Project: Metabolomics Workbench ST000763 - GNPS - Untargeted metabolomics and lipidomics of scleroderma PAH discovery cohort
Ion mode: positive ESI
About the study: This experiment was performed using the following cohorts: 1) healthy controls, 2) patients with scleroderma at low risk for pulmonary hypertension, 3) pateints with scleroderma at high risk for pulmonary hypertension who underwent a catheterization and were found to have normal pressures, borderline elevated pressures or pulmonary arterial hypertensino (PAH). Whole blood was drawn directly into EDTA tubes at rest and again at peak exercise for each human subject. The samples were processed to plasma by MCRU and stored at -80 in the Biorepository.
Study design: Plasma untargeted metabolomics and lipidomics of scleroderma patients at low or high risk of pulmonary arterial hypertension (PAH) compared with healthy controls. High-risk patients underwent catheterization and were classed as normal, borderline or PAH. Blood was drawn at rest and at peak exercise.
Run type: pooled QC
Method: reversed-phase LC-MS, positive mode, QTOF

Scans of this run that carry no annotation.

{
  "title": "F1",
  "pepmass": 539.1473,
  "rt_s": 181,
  "peaks": [[504.424, 1000], [522.438, 848], [522.420, 678], [357.068, 561], [373.106, 382], [88.110, 365], [483.191, 326], [281.051, 249], [59.062, 152], [159.084, 125], [119.084, 108], [131.081, 57]]
}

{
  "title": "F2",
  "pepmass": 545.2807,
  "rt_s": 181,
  "peaks": [[435.169, 1000], [545.281, 512], [229.001, 274], [183.040, 125], [379.108, 114], [165.033, 38], [321.241, 32], [295.227, 31], [433.790, 24], [527.486, 17], [361.097, 15], [133.102, 14], [273.180, 11], [144.946, 10]]
}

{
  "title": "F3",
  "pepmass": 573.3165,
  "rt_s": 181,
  "peaks": [[573.323, 1000], [161.132, 301], [556.433, 111], [556.355, 98], [538.455, 97], [119.085, 89], [555.443, 68], [555.413, 55], [133.102, 54], [88.121, 49], [133.067, 45], [411.180, 42], [263.124, 42], [305.182, 36], [520.500, 36], [459.343, 34], [439.246, 33], [243.100, 33], [175.111, 28], [307.117, 27], [538.411, 24], [502.489, 23], [186.155, 21], [409.208, 21], [378.350, 20], [164.920, 20], [133.117, 18], [295.220, 18]]
}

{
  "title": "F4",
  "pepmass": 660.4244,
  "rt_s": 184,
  "peaks": [[660.426, 1000], [88.113, 105], [625.466, 103], [643.476, 73], [483.372, 36], [455.374, 33], [600.377, 31], [184.073, 29], [619.372, 28], [369.228, 28], [387.237, 25], [316.190, 20], [573.320, 18], [367.278, 16], [625.165, 16], [540.212, 14], [600.456, 12], [227.128, 11], [171.103, 11], [211.128, 10], [554.243, 10], [658.346, 10], [625.145, 10], [624.456, 8], [615.186, 8], [597.433, 8], [575.485, 7], [442.240, 7], [643.273, 7], [642.458, 7], [387.256, 7], [484.330, 7], [624.477, 7]]
}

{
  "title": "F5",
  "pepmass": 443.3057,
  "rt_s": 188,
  "peaks": [[323.225, 1000], [309.209, 258], [383.247, 194], [383.284, 37], [341.234, 32], [324.234, 10]]
}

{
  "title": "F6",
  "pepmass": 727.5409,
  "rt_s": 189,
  "peaks": [[667.518, 1000], [607.497, 178], [443.268, 158], [323.225, 116], [309.209, 112], [727.536, 92], [383.251, 89]]
}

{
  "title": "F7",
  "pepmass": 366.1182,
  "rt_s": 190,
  "peaks": [[279.094, 1000], [349.307, 579], [282.179, 391], [88.114, 372], [331.253, 270], [283.138, 178], [349.263, 178], [257.214, 170], [255.260, 169], [324.181, 152], [324.198, 152], [281.144, 142], [223.112, 124], [349.210, 119], [331.311, 116], [325.242, 115], [181.074, 114], [283.174, 107], [349.225, 79], [84.080, 78], [223.074, 63], [181.057, 57], [138.024, 50], [111.110, 45], [223.096, 32], [180.075, 28], [149.020, 26]]
}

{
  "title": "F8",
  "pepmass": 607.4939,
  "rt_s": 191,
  "peaks": [[323.226, 1000], [607.496, 815], [431.391, 53], [341.234, 28], [165.091, 26], [605.416, 17], [322.204, 12]]
}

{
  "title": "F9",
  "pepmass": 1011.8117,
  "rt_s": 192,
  "peaks": [[1011.811, 1000], [667.519, 782], [727.537, 110], [309.212, 34], [951.789, 31], [653.499, 29], [635.499, 20], [951.636, 17], [475.292, 14], [653.519, 12], [401.253, 11], [951.715, 11]]
}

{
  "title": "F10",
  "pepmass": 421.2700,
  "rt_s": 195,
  "peaks": [[421.267, 1000], [169.027, 514], [113.000, 109], [339.206, 94], [403.354, 57], [338.202, 54], [326.042, 31], [380.230, 23], [314.006, 18], [257.007, 17], [88.114, 17], [321.144, 17], [404.237, 15]]
}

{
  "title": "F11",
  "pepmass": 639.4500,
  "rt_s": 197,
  "peaks": [[59.064, 1000], [552.401, 992], [583.295, 770], [354.188, 567], [583.286, 520], [355.189, 357], [621.437, 322], [60.066, 314], [184.072, 292], [579.195, 249], [558.491, 244], [355.271, 244], [353.192, 243], [526.191, 237], [88.112, 218], [359.214, 180], [249.194, 163], [579.331, 124], [535.226, 120], [519.169, 118], [413.258, 105], [393.088, 103], [60.083, 100]]
}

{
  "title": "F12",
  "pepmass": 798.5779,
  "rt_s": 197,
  "peaks": [[391.284, 1000], [798.577, 332], [149.023, 168], [279.159, 90], [408.310, 72], [167.034, 57], [261.148, 33], [413.263, 27], [221.175, 21], [113.134, 18], [250.177, 12]]
}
